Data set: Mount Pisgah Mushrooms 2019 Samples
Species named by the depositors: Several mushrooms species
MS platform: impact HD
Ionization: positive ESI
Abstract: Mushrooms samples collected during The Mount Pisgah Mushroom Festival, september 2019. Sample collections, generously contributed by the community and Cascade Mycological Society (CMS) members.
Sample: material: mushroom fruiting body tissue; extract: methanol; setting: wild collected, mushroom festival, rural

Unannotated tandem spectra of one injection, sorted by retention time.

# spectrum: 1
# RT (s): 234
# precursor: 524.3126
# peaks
[127.008, 22]
[145.021, 19]
[185.079, 13]
[309.114, 4]
[403.234, 3]
[421.246, 61]
[422.249, 18]
[423.248, 5]
[480.321, 100]
[481.324, 31]
[482.323, 7]
[524.311, 3]
END

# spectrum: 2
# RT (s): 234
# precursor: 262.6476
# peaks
[81.042, 4]
[93.042, 6]
[95.058, 5]
[105.043, 12]
[107.059, 4]
[109.075, 4]
[123.057, 7]
[127.008, 100]
[128.011, 5]
[131.062, 5]
[133.078, 4]
[143.003, 3]
[147.095, 5]
[148.089, 4]
[152.990, 5]
[171.002, 18]
[176.087, 11]
[185.080, 7]
[186.087, 49]
[230.080, 20]
[231.193, 3]
[249.212, 4]
END

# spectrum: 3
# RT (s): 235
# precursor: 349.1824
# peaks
[103.027, 4]
[105.043, 100]
[106.048, 5]
[213.084, 27]
[214.088, 3]
[231.097, 36]
[232.100, 7]
[349.182, 82]
END

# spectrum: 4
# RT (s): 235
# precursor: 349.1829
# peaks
[103.026, 6]
[105.043, 100]
[106.047, 6]
[109.075, 4]
[129.046, 3]
[131.063, 4]
[143.062, 4]
[145.079, 3]
[159.094, 3]
[173.114, 4]
[213.086, 20]
[231.097, 33]
[333.161, 3]
[349.183, 54]
END

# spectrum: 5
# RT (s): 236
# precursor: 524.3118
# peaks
[126.002, 7]
[127.008, 24]
[129.048, 5]
[145.020, 26]
[185.084, 8]
[191.098, 6]
[193.118, 5]
[217.076, 6]
[245.177, 8]
[261.135, 10]
[286.096, 8]
[295.182, 6]
[421.246, 67]
[422.255, 24]
[423.243, 6]
[437.237, 7]
[480.321, 100]
[481.271, 5]
[481.327, 32]
[482.325, 14]
[503.261, 5]
[524.307, 12]
END

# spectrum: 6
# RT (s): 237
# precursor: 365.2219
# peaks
[105.043, 9]
[124.055, 2]
[144.058, 5]
[147.093, 3]
[152.049, 2]
[176.051, 2]
[181.070, 2]
[217.078, 2]
[307.141, 2]
[331.183, 2]
[347.149, 2]
[363.204, 4]
[365.222, 100]
END

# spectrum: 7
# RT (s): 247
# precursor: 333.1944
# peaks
[81.041, 20]
[93.042, 12]
[95.058, 45]
[97.038, 16]
[105.043, 42]
[109.077, 11]
[111.054, 17]
[121.076, 14]
[123.055, 13]
[123.093, 12]
[133.078, 16]
[161.076, 23]
[161.114, 14]
[175.093, 15]
[205.057, 15]
[218.094, 11]
[255.088, 15]
[277.205, 16]
[315.148, 14]
[315.178, 14]
[317.198, 100]
[333.193, 70]
END

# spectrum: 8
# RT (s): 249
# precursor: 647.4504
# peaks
[317.198, 21]
[318.202, 3]
[333.161, 7]
[333.195, 10]
[335.210, 100]
[336.215, 20]
[337.221, 6]
[351.175, 4]
[353.212, 4]
END

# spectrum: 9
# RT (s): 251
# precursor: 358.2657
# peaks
[95.057, 5]
[98.949, 3]
[105.044, 8]
[107.060, 3]
[132.059, 3]
[135.071, 3]
[159.095, 4]
[161.088, 3]
[172.093, 5]
[179.125, 4]
[186.107, 3]
[188.059, 3]
[217.106, 3]
[228.178, 5]
[255.082, 4]
[286.168, 9]
[293.131, 3]
[300.190, 3]
[313.258, 3]
[339.179, 7]
[358.265, 100]
END

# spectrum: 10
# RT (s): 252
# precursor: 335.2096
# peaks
[81.040, 11]
[95.057, 9]
[105.042, 19]
[119.061, 13]
[131.063, 6]
[133.079, 15]
[135.093, 8]
[143.072, 9]
[147.093, 10]
[159.089, 13]
[163.089, 8]
[193.141, 7]
[197.037, 6]
[205.061, 9]
[207.092, 6]
[217.063, 6]
[233.051, 8]
[294.230, 7]
[317.196, 24]
[333.163, 23]
[333.190, 24]
[335.210, 100]
END

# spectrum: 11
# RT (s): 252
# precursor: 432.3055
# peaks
[95.058, 32]
[105.044, 65]
[106.047, 5]
[113.070, 14]
[204.157, 5]
[216.159, 5]
[234.170, 80]
[235.173, 10]
[268.158, 4]
[286.168, 40]
[287.169, 8]
[302.200, 20]
[303.205, 4]
[304.179, 43]
[305.184, 8]
[306.194, 6]
[320.211, 12]
[321.214, 3]
[369.185, 3]
[414.293, 5]
[416.312, 3]
[432.304, 100]
END

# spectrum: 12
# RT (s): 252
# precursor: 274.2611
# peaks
[70.034, 3]
[79.024, 1]
[81.041, 1]
[88.047, 9]
[91.027, 1]
[93.043, 1]
[102.064, 5]
[106.060, 9]
[107.060, 1]
[133.078, 1]
[212.220, 1]
[230.232, 4]
[256.250, 19]
[257.255, 3]
[274.261, 100]
END

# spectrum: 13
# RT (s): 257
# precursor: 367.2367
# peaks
[130.978, 2]
[131.018, 2]
[144.055, 3]
[159.095, 3]
[165.032, 3]
[175.054, 3]
[179.047, 3]
[179.087, 4]
[219.122, 16]
[253.063, 3]
[255.077, 2]
[281.081, 3]
[337.195, 2]
[349.150, 3]
[349.228, 3]
[365.220, 28]
[365.260, 2]
[367.236, 100]
END

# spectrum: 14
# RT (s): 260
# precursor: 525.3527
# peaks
[119.060, 14]
[121.075, 12]
[135.093, 14]
[159.094, 14]
[161.112, 19]
[171.097, 14]
[173.113, 15]
[183.101, 11]
[199.134, 13]
[215.161, 20]
[229.180, 21]
[241.179, 21]
[242.180, 11]
[293.215, 21]
[295.229, 21]
[311.225, 35]
[313.243, 16]
[449.338, 34]
[467.345, 31]
[468.349, 13]
[523.336, 14]
[525.353, 100]
END

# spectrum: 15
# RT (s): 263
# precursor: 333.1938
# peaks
[81.043, 4]
[91.025, 6]
[93.044, 4]
[95.059, 10]
[97.037, 4]
[105.043, 13]
[109.076, 5]
[117.046, 3]
[119.058, 5]
[121.037, 5]
[121.076, 4]
[122.073, 4]
[133.080, 5]
[149.074, 4]
[185.112, 4]
[186.091, 5]
[199.130, 4]
[215.110, 4]
[225.066, 4]
[331.178, 8]
[331.213, 4]
[333.191, 100]
END

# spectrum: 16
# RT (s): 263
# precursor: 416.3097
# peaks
[105.043, 63]
[106.047, 4]
[120.056, 3]
[244.191, 6]
[286.168, 2]
[288.182, 4]
[398.298, 29]
[399.303, 7]
[416.310, 100]
END

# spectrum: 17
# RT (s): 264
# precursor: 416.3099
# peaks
[79.025, 3]
[105.043, 85]
[106.048, 6]
[107.057, 3]
[125.073, 3]
[196.115, 6]
[214.128, 12]
[218.174, 14]
[228.178, 3]
[244.191, 5]
[245.195, 3]
[276.182, 3]
[286.168, 9]
[288.183, 6]
[304.182, 7]
[371.202, 6]
[389.214, 12]
[398.298, 36]
[399.303, 9]
[414.293, 3]
[416.310, 100]
END

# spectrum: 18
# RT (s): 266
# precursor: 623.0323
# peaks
[289.931, 4]
[331.943, 7]
[351.952, 6]
[393.963, 14]
[413.972, 9]
[415.966, 10]
[455.982, 16]
[457.976, 5]
[475.988, 15]
[477.985, 27]
[478.987, 4]
[540.003, 73]
[541.007, 8]
[558.016, 22]
[623.032, 100]
END

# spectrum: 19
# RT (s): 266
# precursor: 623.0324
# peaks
[289.930, 5]
[331.945, 8]
[351.952, 7]
[373.957, 4]
[393.964, 18]
[413.974, 8]
[415.964, 11]
[455.983, 15]
[457.979, 5]
[475.989, 14]
[477.985, 34]
[540.004, 77]
[541.005, 9]
[557.314, 10]
[558.015, 27]
[575.324, 7]
[623.033, 100]
END

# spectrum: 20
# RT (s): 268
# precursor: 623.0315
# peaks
[289.933, 4]
[331.945, 9]
[351.952, 6]
[393.963, 17]
[413.970, 13]
[415.965, 9]
[455.985, 12]
[457.977, 4]
[475.990, 17]
[477.985, 31]
[540.003, 77]
[541.008, 10]
[558.016, 22]
[623.031, 100]
END

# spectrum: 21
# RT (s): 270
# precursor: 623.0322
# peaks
[269.922, 4]
[289.932, 4]
[331.944, 9]
[351.949, 7]
[353.947, 4]
[393.963, 15]
[413.968, 11]
[415.967, 10]
[455.983, 15]
[475.990, 15]
[477.984, 28]
[540.003, 83]
[541.008, 10]
[555.300, 10]
[556.300, 4]
[557.315, 8]
[558.014, 25]
[573.308, 6]
[575.325, 6]
[623.031, 100]
END

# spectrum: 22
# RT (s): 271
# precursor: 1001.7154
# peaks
[125.071, 16]
[245.175, 9]
[257.176, 8]
[309.210, 24]
[310.215, 6]
[311.226, 14]
[312.230, 4]
[327.220, 5]
[351.223, 4]
[369.235, 6]
[419.326, 9]
[429.311, 4]
[437.335, 4]
[447.320, 21]
[448.323, 7]
[465.332, 62]
[466.335, 21]
[467.338, 4]
[483.343, 100]
[484.346, 32]
[485.350, 7]
[501.352, 8]
END

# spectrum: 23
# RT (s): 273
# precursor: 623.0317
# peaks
[289.932, 5]
[331.945, 8]
[351.952, 5]
[393.965, 15]
[413.969, 10]
[415.966, 9]
[437.188, 5]
[455.984, 16]
[457.978, 6]
[475.990, 17]
[477.985, 31]
[540.005, 85]
[541.006, 9]
[558.015, 26]
[623.031, 100]
END

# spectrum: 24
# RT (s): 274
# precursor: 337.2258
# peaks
[109.039, 5]
[137.074, 5]
[159.099, 5]
[191.096, 4]
[237.096, 4]
[249.135, 5]
[335.209, 40]
[337.224, 100]
END

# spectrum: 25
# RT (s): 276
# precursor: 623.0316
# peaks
[289.930, 4]
[331.942, 11]
[351.952, 6]
[353.946, 4]
[393.963, 17]
[413.971, 11]
[415.966, 12]
[455.983, 16]
[457.979, 6]
[475.989, 17]
[477.984, 31]
[540.003, 78]
[541.007, 9]
[558.014, 25]
[623.031, 100]
END

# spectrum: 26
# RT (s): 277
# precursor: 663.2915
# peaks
[95.059, 3]
[109.074, 4]
[154.989, 17]
[173.001, 4]
[211.019, 6]
[229.030, 9]
[234.963, 10]
[290.990, 6]
[335.210, 7]
[337.226, 15]
[337.264, 100]
[338.228, 4]
[338.267, 28]
[349.223, 12]
[351.176, 8]
[353.190, 27]
[354.199, 3]
[369.184, 9]
[371.204, 34]
[372.206, 8]
END

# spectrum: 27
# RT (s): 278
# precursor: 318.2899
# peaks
[60.013, 4]
[79.026, 4]
[81.041, 4]
[86.031, 3]
[95.058, 9]
[97.074, 3]
[109.076, 5]
[238.237, 4]
[240.256, 3]
[252.253, 25]
[254.270, 19]
[256.249, 6]
[264.255, 30]
[265.241, 5]
[270.265, 31]
[271.268, 4]
[282.267, 100]
[283.270, 12]
[284.275, 3]
[300.278, 49]
[301.282, 7]
[318.289, 21]
END

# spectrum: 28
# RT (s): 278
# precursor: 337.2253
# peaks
[79.024, 6]
[107.062, 6]
[118.042, 5]
[120.059, 12]
[121.076, 7]
[134.073, 6]
[137.073, 9]
[151.051, 5]
[165.068, 6]
[176.122, 55]
[177.125, 5]
[183.076, 6]
[191.090, 7]
[247.119, 5]
[273.208, 5]
[295.244, 5]
[319.217, 5]
[335.208, 73]
[337.224, 100]
END

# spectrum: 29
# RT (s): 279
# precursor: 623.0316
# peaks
[289.931, 6]
[318.292, 5]
[331.943, 7]
[351.950, 6]
[393.963, 17]
[413.972, 11]
[415.966, 8]
[455.982, 15]
[457.983, 5]
[475.988, 16]
[477.985, 27]
[540.003, 88]
[541.006, 7]
[558.016, 26]
[623.032, 100]
END

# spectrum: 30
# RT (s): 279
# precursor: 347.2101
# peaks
[70.034, 4]
[81.042, 5]
[96.061, 5]
[105.043, 6]
[121.078, 6]
[123.094, 4]
[149.078, 5]
[171.097, 4]
[175.077, 4]
[177.109, 4]
[178.108, 4]
[257.099, 3]
[277.206, 5]
[278.205, 5]
[299.187, 5]
[317.199, 6]
[347.210, 100]
END

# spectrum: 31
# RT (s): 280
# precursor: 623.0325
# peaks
[269.924, 5]
[289.932, 6]
[331.945, 8]
[335.209, 5]
[351.951, 7]
[393.964, 18]
[413.969, 14]
[415.965, 12]
[455.983, 17]
[457.978, 6]
[475.989, 20]
[477.986, 35]
[540.004, 88]
[541.008, 11]
[558.015, 34]
[623.031, 100]
END

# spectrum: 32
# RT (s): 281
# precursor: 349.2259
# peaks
[213.061, 4]
[229.061, 5]
[247.069, 4]
[317.191, 3]
[327.174, 4]
[331.212, 12]
[333.191, 4]
[347.208, 9]
[349.226, 100]
END

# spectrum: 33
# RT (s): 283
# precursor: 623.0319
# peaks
[277.203, 10]
[289.931, 7]
[331.946, 8]
[351.953, 6]
[393.965, 15]
[413.970, 8]
[415.964, 9]
[455.983, 16]
[457.979, 5]
[475.990, 16]
[477.985, 31]
[478.983, 4]
[540.004, 75]
[541.005, 8]
[558.017, 28]
[623.031, 100]
END

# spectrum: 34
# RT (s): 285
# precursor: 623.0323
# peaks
[289.934, 5]
[290.917, 4]
[331.945, 9]
[351.949, 6]
[373.957, 4]
[393.963, 18]
[413.970, 12]
[415.966, 10]
[455.982, 14]
[457.984, 4]
[475.989, 16]
[477.985, 31]
[540.004, 85]
[541.007, 10]
[558.014, 29]
[623.031, 100]
END

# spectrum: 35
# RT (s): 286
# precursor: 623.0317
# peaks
[289.932, 7]
[290.917, 5]
[331.945, 10]
[351.952, 7]
[353.948, 4]
[393.962, 20]
[413.971, 13]
[415.966, 17]
[455.981, 17]
[457.976, 4]
[475.990, 21]
[477.985, 36]
[540.003, 88]
[541.005, 9]
[558.015, 31]
[623.031, 100]
END

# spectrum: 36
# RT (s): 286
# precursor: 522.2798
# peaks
[88.010, 12]
[95.059, 6]
[98.957, 11]
[106.025, 5]
[109.075, 7]
[111.055, 4]
[123.093, 8]
[154.989, 17]
[173.001, 18]
[193.114, 6]
[209.110, 41]
[210.112, 9]
[263.227, 13]
[319.191, 8]
[321.206, 24]
[322.210, 7]
[333.194, 5]
[337.264, 100]
[338.269, 23]
[350.261, 8]
[421.261, 5]
[519.355, 5]
END

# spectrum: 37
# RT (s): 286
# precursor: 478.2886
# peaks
[81.041, 5]
[95.058, 11]
[97.038, 3]
[97.073, 4]
[105.042, 4]
[109.075, 5]
[121.077, 3]
[123.090, 6]
[133.077, 6]
[147.094, 9]
[149.109, 3]
[161.109, 4]
[194.985, 4]
[263.222, 6]
[289.207, 3]
[306.265, 7]
[337.264, 100]
[338.267, 27]
[339.274, 4]
END

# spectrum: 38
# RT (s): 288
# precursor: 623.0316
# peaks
[289.932, 5]
[291.925, 4]
[331.943, 9]
[351.951, 8]
[353.951, 4]
[393.964, 18]
[413.971, 10]
[415.966, 11]
[455.983, 14]
[475.992, 19]
[477.985, 30]
[478.985, 5]
[540.004, 80]
[541.007, 10]
[558.014, 27]
[623.032, 100]
END

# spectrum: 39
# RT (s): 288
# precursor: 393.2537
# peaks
[105.044, 11]
[156.056, 4]
[205.075, 5]
[321.235, 4]
[331.155, 4]
[341.195, 6]
[349.159, 6]
[390.322, 6]
[391.230, 6]
[393.254, 100]
END

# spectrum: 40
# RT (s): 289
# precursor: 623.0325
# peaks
[289.931, 4]
[291.927, 4]
[331.945, 11]
[333.942, 6]
[351.949, 7]
[353.947, 5]
[373.953, 4]
[391.970, 4]
[393.964, 18]
[413.971, 12]
[415.966, 10]
[455.981, 16]
[457.978, 6]
[475.989, 17]
[477.984, 37]
[540.004, 90]
[541.007, 10]
[558.014, 31]
[623.032, 100]
END

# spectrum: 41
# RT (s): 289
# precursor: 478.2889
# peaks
[81.040, 4]
[95.058, 4]
[109.075, 5]
[123.092, 3]
[135.093, 3]
[147.093, 4]
[154.989, 4]
[173.001, 4]
[263.223, 4]
[306.268, 15]
[307.271, 4]
[337.264, 100]
[338.268, 27]
[339.270, 5]
END

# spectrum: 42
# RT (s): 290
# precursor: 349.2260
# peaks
[109.075, 7]
[165.069, 10]
[177.105, 6]
[267.187, 4]
[331.145, 7]
[336.237, 5]
[347.210, 7]
[349.226, 100]
END

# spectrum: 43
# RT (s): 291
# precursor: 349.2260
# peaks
[74.948, 6]
[109.076, 5]
[135.091, 6]
[149.110, 6]
[241.062, 5]
[291.213, 7]
[333.178, 6]
[347.210, 7]
[349.225, 100]
END

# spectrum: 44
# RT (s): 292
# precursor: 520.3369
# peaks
[86.067, 6]
[104.080, 26]
[124.976, 4]
[184.054, 100]
[185.058, 7]
[337.263, 3]
[502.326, 3]
[520.337, 13]
END

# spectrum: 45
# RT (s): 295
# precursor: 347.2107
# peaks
[95.058, 8]
[121.075, 6]
[125.071, 4]
[131.060, 5]
[182.037, 5]
[251.090, 6]
[347.208, 100]
END

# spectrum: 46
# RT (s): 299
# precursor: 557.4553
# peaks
[81.040, 7]
[95.057, 9]
[105.043, 6]
[109.075, 7]
[119.060, 11]
[133.078, 7]
[145.079, 6]
[149.111, 5]
[161.112, 10]
[175.128, 10]
[189.145, 6]
[279.220, 7]
[291.221, 6]
[303.221, 6]
[317.238, 7]
[331.253, 7]
[375.318, 6]
[387.319, 6]
[401.336, 6]
[445.329, 6]
[539.443, 8]
[557.455, 100]
END

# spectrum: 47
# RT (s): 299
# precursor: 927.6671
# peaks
[317.170, 10]
[335.180, 92]
[336.183, 20]
[337.188, 6]
[339.181, 5]
[341.194, 11]
[353.191, 100]
[354.194, 20]
[355.197, 4]
[613.414, 6]
[631.421, 31]
[632.424, 11]
END

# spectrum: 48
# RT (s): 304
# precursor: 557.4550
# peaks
[81.040, 9]
[95.056, 10]
[105.044, 13]
[107.058, 8]
[109.075, 15]
[119.060, 13]
[121.078, 7]
[131.062, 12]
[145.076, 8]
[147.094, 9]
[159.096, 8]
[161.112, 9]
[175.130, 16]
[177.144, 7]
[189.149, 9]
[303.219, 11]
[313.242, 8]
[317.238, 12]
[401.333, 8]
[445.323, 8]
[555.387, 13]
[557.456, 100]
END

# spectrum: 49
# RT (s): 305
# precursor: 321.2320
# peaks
[95.057, 4]
[109.039, 10]
[119.060, 3]
[123.056, 51]
[124.059, 4]
[135.057, 7]
[137.073, 4]
[149.073, 3]
[179.123, 100]
[180.127, 13]
[193.140, 3]
[265.166, 34]
[266.169, 6]
[303.220, 4]
[321.232, 36]
END

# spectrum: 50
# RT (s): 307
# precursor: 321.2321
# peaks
[95.058, 3]
[109.038, 12]
[123.056, 45]
[135.057, 8]
[179.124, 100]
[180.127, 15]
[193.139, 4]
[265.166, 19]
[321.232, 20]
END

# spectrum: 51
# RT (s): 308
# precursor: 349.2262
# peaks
[133.076, 8]
[219.121, 11]
[249.135, 8]
[250.134, 5]
[349.224, 100]
END

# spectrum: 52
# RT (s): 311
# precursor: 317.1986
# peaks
[163.067, 9]
[179.127, 6]
[191.098, 18]
[203.101, 100]
[204.106, 8]
[268.088, 4]
[317.196, 15]
END

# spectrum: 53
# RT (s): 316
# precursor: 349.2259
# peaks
[79.024, 4]
[83.057, 4]
[93.041, 4]
[147.094, 9]
[249.202, 5]
[277.201, 4]
[291.220, 7]
[349.225, 100]
END

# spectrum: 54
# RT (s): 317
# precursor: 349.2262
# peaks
[97.041, 4]
[105.044, 6]
[147.057, 5]
[161.117, 5]
[237.144, 4]
[245.113, 4]
[249.169, 4]
[249.215, 6]
[277.209, 8]
[349.227, 100]
END

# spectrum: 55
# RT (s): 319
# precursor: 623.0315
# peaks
[289.933, 5]
[329.946, 4]
[331.944, 9]
[349.224, 5]
[351.952, 6]
[393.965, 16]
[413.968, 11]
[415.970, 8]
[455.983, 16]
[457.980, 5]
[475.990, 19]
[477.986, 32]
[478.989, 5]
[540.005, 87]
[541.007, 10]
[558.016, 22]
[623.031, 100]
END

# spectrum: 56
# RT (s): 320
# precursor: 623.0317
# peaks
[289.932, 5]
[331.944, 6]
[351.953, 6]
[393.963, 17]
[413.972, 8]
[415.965, 12]
[455.984, 16]
[475.991, 18]
[477.985, 32]
[540.004, 83]
[541.006, 8]
[558.014, 27]
[623.032, 100]
END

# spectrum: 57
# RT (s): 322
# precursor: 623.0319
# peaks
[289.929, 8]
[331.945, 8]
[351.952, 8]
[373.958, 5]
[393.965, 18]
[413.970, 11]
[415.967, 9]
[455.982, 13]
[457.981, 6]
[475.991, 14]
[477.985, 31]
[540.005, 81]
[541.004, 7]
[558.017, 30]
[559.022, 5]
[623.031, 100]
END

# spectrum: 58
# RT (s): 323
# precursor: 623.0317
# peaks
[289.930, 6]
[331.944, 10]
[333.943, 4]
[351.952, 7]
[353.949, 5]
[393.964, 16]
[413.970, 9]
[415.967, 10]
[455.984, 20]
[457.982, 6]
[475.990, 17]
[477.986, 31]
[540.004, 86]
[541.006, 10]
[558.017, 28]
[559.012, 4]
[623.031, 100]
END

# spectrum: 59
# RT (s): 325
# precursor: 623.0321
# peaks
[125.967, 4]
[269.923, 4]
[289.932, 5]
[291.927, 4]
[331.946, 11]
[351.953, 7]
[353.946, 5]
[393.965, 19]
[413.970, 13]
[415.966, 11]
[455.983, 17]
[457.981, 6]
[475.988, 19]
[477.985, 35]
[540.004, 85]
[541.008, 7]
[558.016, 28]
[559.021, 5]
[623.032, 100]
END

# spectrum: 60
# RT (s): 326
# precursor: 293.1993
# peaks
[81.004, 12]
[81.041, 4]
[93.043, 5]
[95.021, 21]
[109.039, 4]
[109.075, 4]
[119.064, 3]
[131.061, 3]
[145.079, 4]
[149.072, 3]
[151.090, 100]
[152.093, 8]
[161.072, 3]
[163.090, 4]
[177.109, 5]
END

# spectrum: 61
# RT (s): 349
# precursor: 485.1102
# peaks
[194.120, 5]
[207.017, 5]
[223.051, 8]
[224.047, 5]
[225.029, 8]
[227.022, 7]
[233.141, 11]
[234.138, 5]
[237.098, 5]
[301.042, 5]
[317.252, 5]
[326.231, 5]
[483.341, 5]
[485.108, 100]
END

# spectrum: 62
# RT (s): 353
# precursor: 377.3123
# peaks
[95.058, 7]
[105.043, 5]
[107.059, 11]
[109.075, 6]
[119.037, 6]
[123.092, 4]
[135.093, 5]
[142.056, 6]
[149.111, 6]
[155.062, 9]
[157.080, 100]
[158.084, 12]
[159.096, 54]
[160.102, 5]
[171.094, 8]
[173.113, 7]
[197.113, 5]
[211.132, 6]
[237.146, 8]
[251.166, 5]
[254.180, 5]
[377.312, 71]
END

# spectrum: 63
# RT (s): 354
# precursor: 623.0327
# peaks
[290.914, 5]
[331.945, 14]
[351.950, 7]
[353.948, 4]
[373.958, 4]
[393.962, 25]
[413.969, 11]
[415.967, 14]
[455.982, 15]
[457.979, 6]
[475.990, 21]
[477.985, 40]
[540.005, 95]
[541.009, 13]
[558.017, 32]
[623.033, 100]
END
